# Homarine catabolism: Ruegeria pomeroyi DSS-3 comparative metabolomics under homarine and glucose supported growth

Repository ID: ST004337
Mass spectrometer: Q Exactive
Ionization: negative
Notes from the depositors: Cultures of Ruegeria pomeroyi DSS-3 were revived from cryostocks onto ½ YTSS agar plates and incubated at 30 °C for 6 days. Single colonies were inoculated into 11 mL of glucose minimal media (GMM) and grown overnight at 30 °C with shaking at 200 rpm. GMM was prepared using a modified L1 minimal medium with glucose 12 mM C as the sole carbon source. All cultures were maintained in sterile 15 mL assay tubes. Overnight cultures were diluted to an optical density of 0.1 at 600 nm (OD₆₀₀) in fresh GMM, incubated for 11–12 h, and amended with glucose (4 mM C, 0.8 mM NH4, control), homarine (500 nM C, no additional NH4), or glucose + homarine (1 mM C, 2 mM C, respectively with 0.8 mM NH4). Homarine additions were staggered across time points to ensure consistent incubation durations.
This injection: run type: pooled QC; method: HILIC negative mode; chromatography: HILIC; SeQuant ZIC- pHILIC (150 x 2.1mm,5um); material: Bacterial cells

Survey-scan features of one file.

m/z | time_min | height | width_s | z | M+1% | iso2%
97.0395 | 23.58 | 1.0e6 | 29 | 1 | 7 | -
121.0396 | 23.60 | 1.1e6 | 30 | - | - | -
82.0398 | 23.60 | 5.1e5 | 52 | - | - | -
99.0187 | 23.62 | 1.2e6 | 24 | - | - | -
80.9639 | 23.62 | 8.1e5 | 33 | - | - | -
114.0184 | 23.62 | 6.4e5 | 23 | - | - | -
132.0556 | 23.65 | 1.5e6 | 13 | - | - | -
69.0082 | 23.66 | 8.4e5 | 20 | - | - | -
86.0235 | 23.68 | 1.5e6 | 18 | - | - | -
120.0555 | 23.68 | 6.9e5 | 30 | - | - | -
189.0775 | 23.68 | 4.3e5 | 104 | - | - | -
74.0235 | 23.70 | 1.1e6 | 10 | - | - | -
107.0432 | 23.70 | 4.2e5 | 81 | - | - | -
131.0353 | 23.73 | 6.5e5 | 132 | - | - | -
187.0618 | 23.74 | 4.1e5 | 103 | - | - | -
123.0188 | 23.76 | 7.5e5 | 29 | - | - | -
72.9918 | 23.78 | 6.5e5 | 19 | - | - | -
111.0188 | 23.79 | 1.5e6 | 7 | - | - | -
108.0191 | 23.79 | 1.4e6 | 15 | - | - | -
66.0085 | 23.79 | 1.2e6 | 6 | - | - | -
90.9701 | 23.79 | 1.1e6 | 22 | - | - | -
61.9871 | 23.82 | 9.4e5 | 23 | - | - | -
121.0396 | 23.84 | 1.2e6 | 10 | - | - | -
113.0344 | 23.84 | 1.1e6 | 19 | - | - | -
163.0616 | 23.84 | 1.0e6 | 108 | - | - | -
65.9973 | 23.85 | 1.6e6 | 33 | - | - | -
134.0349 | 23.85 | 1.6e6 | 38 | - | - | -
97.0395 | 23.85 | 1.1e6 | 8 | - | - | -
72.9918 | 23.85 | 8.8e5 | 8 | - | - | -
132.0556 | 23.87 | 1.4e6 | 9 | 1 | 10 | -
97.0395 | 23.90 | 1.1e6 | 8 | - | - | -
66.0085 | 23.93 | 1.6e6 | 10 | - | - | -
75.0075 | 23.93 | 1.1e6 | 22 | - | - | -
69.0082 | 23.93 | 1.1e6 | 14 | - | - | -
73.0157 | 23.93 | 1.0e6 | 28 | - | - | -
121.0508 | 23.95 | 6.3e5 | 90 | - | - | -
94.9918 | 23.97 | 9.2e5 | 61 | - | - | -
100.0028 | 23.97 | 6.0e5 | 31 | - | - | -
133.0396 | 24.00 | 5.2e5 | 38 | - | - | -
119.0239 | 24.01 | 1.1e6 | 34 | - | - | -
137.0346 | 24.03 | 1.4e6 | 34 | - | - | -
108.0195 | 24.03 | 1.3e6 | 8 | - | - | -
80.9639 | 24.03 | 1.1e6 | 19 | - | - | -
76.9868 | 24.04 | 2.3e6 | 19 | - | - | -
111.0188 | 24.04 | 1.7e6 | 13 | - | - | -
97.0395 | 24.04 | 1.4e6 | 11 | - | - | -
81.0446 | 24.04 | 1.1e6 | 29 | - | - | -
72.9918 | 24.04 | 1.0e6 | 9 | - | - | -
124.0505 | 24.04 | 9.5e5 | 22 | 1 | 9 | -
136.0506 | 24.09 | 3.0e6 | 92 | - | - | -
113.0344 | 24.09 | 1.7e6 | 20 | - | - | -
137.0345 | 24.09 | 1.6e6 | 4 | - | - | -
105.0446 | 24.09 | 9.9e5 | 45 | - | - | -
150.0663 | 24.09 | 8.7e5 | 106 | - | - | -
175.0617 | 24.09 | 8.3e5 | 104 | - | - | -
118.0399 | 24.09 | 7.9e5 | 105 | - | - | -
130.0400 | 24.09 | 7.2e5 | 106 | - | - | -
111.0552 | 24.09 | 6.2e5 | 49 | 1 | 9 | -
148.0506 | 24.11 | 2.1e6 | 104 | - | - | -
134.0349 | 24.11 | 1.8e6 | 17 | - | - | -
119.0239 | 24.11 | 1.3e6 | 12 | - | - | -
72.9918 | 24.11 | 1.1e6 | 5 | - | - | -
139.0502 | 24.11 | 9.4e5 | 88 | 1 | 8 | 5
162.0664 | 24.11 | 5.7e5 | 109 | - | - | -
178.0614 | 24.11 | 5.2e5 | 90 | - | - | -
173.0461 | 24.11 | 4.1e5 | 93 | - | - | -
132.0556 | 24.12 | 1.3e6 | 44 | - | - | -
90.9701 | 24.12 | 1.3e6 | 24 | - | - | -
123.0552 | 24.17 | 6.6e5 | 64 | - | - | -
82.0286 | 24.18 | 2.1e6 | 88 | - | - | -
161.0460 | 24.18 | 6.6e5 | 94 | - | - | -
61.9871 | 24.21 | 1.1e6 | 24 | - | - | -
121.0396 | 24.23 | 1.4e6 | 23 | - | - | -
97.0395 | 24.23 | 1.3e6 | 6 | - | - | -
120.0556 | 24.23 | 7.0e5 | 57 | - | - | -
182.0564 | 24.23 | 5.3e5 | 73 | - | - | -
119.0239 | 24.28 | 1.2e6 | 5 | - | - | -
129.0295 | 24.28 | 6.3e5 | 52 | - | - | -
155.0453 | 24.28 | 5.8e5 | 64 | - | - | -
179.0567 | 24.28 | 5.3e5 | 88 | - | - | -
87.0075 | 24.28 | 5.1e5 | 45 | - | - | -
149.0347 | 24.28 | 5.0e5 | 76 | - | - | -
191.0568 | 24.28 | 4.9e5 | 89 | - | - | -
109.0395 | 24.29 | 7.4e6 | 95 | - | - | -
122.0348 | 24.29 | 4.1e6 | 89 | 1 | 6 | -
91.0289 | 24.29 | 3.1e6 | 95 | - | - | -
107.0239 | 24.29 | 2.9e6 | 72 | - | - | -
95.0238 | 24.29 | 2.6e6 | 86 | - | - | -
125.0345 | 24.29 | 2.5e6 | 80 | 1 | 7 | -
92.0242 | 24.29 | 2.4e6 | 90 | 1 | 7 | -
111.0188 | 24.29 | 2.3e6 | 22 | - | - | -
76.9868 | 24.29 | 2.2e6 | 16 | - | - | -
134.0349 | 24.29 | 2.0e6 | 16 | - | - | -
65.9973 | 24.29 | 2.0e6 | 34 | - | - | -
66.0085 | 24.29 | 1.9e6 | 23 | - | - | -
73.0157 | 24.29 | 1.7e6 | 23 | - | - | -
137.0346 | 24.29 | 1.6e6 | 26 | 1 | 9 | -
108.0191 | 24.29 | 1.6e6 | 22 | 1 | 8 | -
121.0396 | 24.29 | 1.6e6 | 5 | 1 | 8 | 14
72.9919 | 24.29 | 1.4e6 | 23 | - | - | -
69.0082 | 24.29 | 1.4e6 | 21 | - | - | -
110.0348 | 24.29 | 1.3e6 | 47 | 1 | 5 | -
114.0185 | 24.29 | 1.3e6 | 20 | - | - | -
164.0457 | 24.29 | 1.2e6 | 83 | - | - | -
124.0505 | 24.29 | 1.1e6 | 30 | - | - | -
140.0455 | 24.29 | 1.1e6 | 74 | - | - | -
100.0028 | 24.29 | 9.5e5 | 28 | - | - | -
84.0078 | 24.29 | 9.1e5 | 26 | - | - | -
149.0459 | 24.29 | 7.8e5 | 95 | - | - | -
120.0192 | 24.29 | 7.5e5 | 70 | - | - | -
90.0085 | 24.29 | 6.9e5 | 81 | - | - | -
146.0350 | 24.29 | 6.9e5 | 92 | - | - | -
128.0342 | 24.29 | 6.7e5 | 40 | - | - | -
133.0396 | 24.29 | 6.3e5 | 57 | - | - | -
111.0552 | 24.29 | 6.3e5 | 47 | - | - | -
160.0507 | 24.29 | 6.2e5 | 79 | - | - | -
112.0028 | 24.29 | 5.5e5 | 32 | - | - | -
168.0406 | 24.29 | 5.5e5 | 71 | - | - | -
138.0662 | 24.29 | 5.2e5 | 107 | - | - | -
151.0503 | 24.29 | 5.1e5 | 81 | - | - | -
135.0301 | 24.29 | 5.0e5 | 80 | - | - | -
112.0392 | 24.29 | 5.0e5 | 74 | - | - | -
176.0458 | 24.29 | 4.8e5 | 81 | - | - | -
116.0243 | 24.29 | 4.5e5 | 90 | - | - | -
193.0724 | 24.29 | 4.3e5 | 90 | - | - | -
166.0613 | 24.32 | 9.0e5 | 90 | 1 | 7 | -
94.9794 | 24.42 | 3.4e6 | 41 | - | - | -
76.9868 | 24.45 | 2.2e6 | 6 | - | - | -
110.0429 | 24.45 | 4.4e5 | 94 | - | - | -
134.0349 | 24.46 | 1.8e6 | 33 | - | - | -
119.0239 | 24.46 | 1.2e6 | 18 | - | - | -
123.0188 | 24.46 | 1.2e6 | 39 | 1 | 7 | -
81.0446 | 24.46 | 9.5e5 | 7 | - | - | -
66.0085 | 24.49 | 1.7e6 | 14 | - | - | -
90.9701 | 24.49 | 1.1e6 | 14 | - | - | -
67.0289 | 24.49 | 5.3e5 | 89 | - | - | -
80.9639 | 24.56 | 1.1e6 | 9 | - | - | -
72.9919 | 24.58 | 1.5e6 | 26 | - | - | -
152.0456 | 24.58 | 1.3e6 | 84 | - | - | -
127.0502 | 24.58 | 9.3e5 | 86 | - | - | -
84.0078 | 24.58 | 9.2e5 | 17 | - | - | -
102.0184 | 24.58 | 5.3e5 | 44 | - | - | -
143.0452 | 24.58 | 4.5e5 | 65 | - | - | -
101.0232 | 24.58 | 4.3e5 | 45 | - | - | -
128.0342 | 24.59 | 7.2e5 | 10 | - | - | -
123.0188 | 24.61 | 1.0e6 | 10 | - | - | -
101.0344 | 24.64 | 4.3e5 | 56 | - | - | -
83.0238 | 24.65 | 9.3e6 | 86 | 1 | 4 | -
68.0129 | 24.65 | 8.2e6 | 73 | 1 | 4 | -
98.0235 | 24.65 | 4.3e6 | 69 | - | - | -
65.0133 | 24.65 | 3.1e6 | 81 | - | - | -
86.0235 | 24.65 | 2.5e6 | 76 | 1 | 4 | -
111.0188 | 24.65 | 2.3e6 | 17 | 1 | 5 | -
99.0188 | 24.65 | 2.2e6 | 76 | - | - | -
65.9973 | 24.65 | 2.1e6 | 23 | 1 | 5 | -
66.0085 | 24.65 | 1.9e6 | 6 | - | - | -
108.0191 | 24.65 | 1.8e6 | 22 | - | - | -
94.0286 | 24.65 | 7.9e5 | 88 | - | - | -
76.0028 | 24.65 | 7.7e5 | 72 | - | - | -
112.0028 | 24.65 | 5.9e5 | 22 | - | - | -
98.0347 | 24.65 | 5.7e5 | 83 | - | - | -
153.0296 | 24.65 | 5.5e5 | 72 | - | - | -
154.0613 | 24.65 | 5.5e5 | 70 | - | - | -
82.0398 | 24.65 | 5.4e5 | 80 | - | - | -
115.0137 | 24.65 | 5.2e5 | 72 | - | - | -
126.0186 | 24.65 | 4.5e5 | 23 | - | - | -
96.0078 | 24.67 | 2.3e6 | 70 | - | - | -
113.0345 | 24.67 | 1.8e6 | 46 | 1 | 6 | -
137.0346 | 24.67 | 1.6e6 | 16 | - | - | -
69.0082 | 24.67 | 1.5e6 | 24 | - | - | -
121.0396 | 24.67 | 1.4e6 | 22 | - | - | -
119.0239 | 24.67 | 1.3e6 | 6 | - | - | -
93.0082 | 24.67 | 1.2e6 | 77 | - | - | -
138.0298 | 24.67 | 1.1e6 | 64 | - | - | -
124.0505 | 24.67 | 9.4e5 | 23 | - | - | -
141.0295 | 24.67 | 8.2e5 | 55 | - | - | -
110.0236 | 24.67 | 7.7e5 | 75 | - | - | -
135.0189 | 24.67 | 5.9e5 | 70 | - | - | -
107.0353 | 24.72 | 1.5e6 | 5 | - | - | -
84.0191 | 24.72 | 5.8e5 | 21 | - | - | -
90.9701 | 24.73 | 1.1e6 | 14 | - | - | -
100.0392 | 24.73 | 4.5e5 | 76 | - | - | -
90.9701 | 24.78 | 1.0e6 | 6 | - | - | -
138.0298 | 24.79 | 1.0e6 | 12 | - | - | -
121.0396 | 24.81 | 1.4e6 | 16 | - | - | -
119.0239 | 24.81 | 1.2e6 | 13 | - | - | -
132.0556 | 24.81 | 1.0e6 | 17 | - | - | -
150.0299 | 24.81 | 9.2e5 | 81 | - | - | -
111.0188 | 24.82 | 2.2e6 | 16 | - | - | -
73.0157 | 24.82 | 2.0e6 | 34 | - | - | -
140.0455 | 24.82 | 1.0e6 | 15 | - | - | -
141.0295 | 24.82 | 6.9e5 | 16 | - | - | -
126.0297 | 24.82 | 6.8e5 | 71 | - | - | -
128.0342 | 24.86 | 7.3e5 | 22 | - | - | -
97.0395 | 24.87 | 1.3e6 | 4 | 1 | 7 | -
137.0346 | 24.89 | 1.5e6 | 5 | - | - | -
80.9639 | 24.90 | 1.0e6 | 23 | - | - | -
137.0346 | 24.95 | 1.3e6 | 3 | - | - | -
90.9701 | 24.95 | 1.0e6 | 7 | - | - | -
